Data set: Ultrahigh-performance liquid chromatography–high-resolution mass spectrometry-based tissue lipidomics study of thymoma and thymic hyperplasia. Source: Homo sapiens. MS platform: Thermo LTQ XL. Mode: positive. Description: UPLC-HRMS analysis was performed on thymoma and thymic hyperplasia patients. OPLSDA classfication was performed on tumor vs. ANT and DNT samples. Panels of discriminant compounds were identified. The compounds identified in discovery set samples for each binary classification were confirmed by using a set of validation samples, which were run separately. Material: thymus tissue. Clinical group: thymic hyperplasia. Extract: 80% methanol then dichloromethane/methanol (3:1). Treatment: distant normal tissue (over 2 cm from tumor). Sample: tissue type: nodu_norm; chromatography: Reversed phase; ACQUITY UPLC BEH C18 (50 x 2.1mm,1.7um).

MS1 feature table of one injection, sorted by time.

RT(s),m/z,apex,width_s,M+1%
257,385.363,2.8e3,29,-
258,198.288,8.4e3,12,-
258,200.153,5.3e3,11,-
258,465.144,2.6e3,8,-
258,486.470,2.5e3,62,-
259,429.377,8.9e3,6,-
259,146.117,3.5e3,21,-
259,875.575,2.8e3,28,-
259,406.917,2.6e3,35,-
260,452.384,1.1e4,107,-
260,429.420,9.8e3,17,-
260,209.154,3.3e3,32,-
262,383.335,2.9e3,45,-
262,117.146,2.6e3,77,-
263,698.497,7.6e3,8,45
264,670.466,5.3e3,9,41
264,464.372,2.8e3,12,-
264,966.189,2.7e3,7,-
264,919.600,2.5e3,24,-
265,160.181,2.9e3,86,-
266,384.336,1.3e4,34,-
266,384.400,2.9e3,43,-
266,722.682,2.9e3,6,-
267,429.417,1.3e4,25,22
267,182.165,1.1e4,34,-
267,198.290,7.6e3,5,-
267,141.113,5.3e3,7,-
267,453.388,3.1e3,20,-
267,286.238,2.5e3,101,-
269,200.157,5.3e3,10,-
269,147.055,2.5e3,28,-
270,384.357,1.5e4,64,-
270,521.380,7.8e3,6,30
270,537.353,6.1e3,10,-
270,312.362,3.7e3,7,-
270,384.376,3.4e3,28,-
271,464.518,5.8e3,14,-
271,384.379,2.8e3,34,-
272,384.317,2.6e3,48,-
273,368.425,7.7e3,76,-
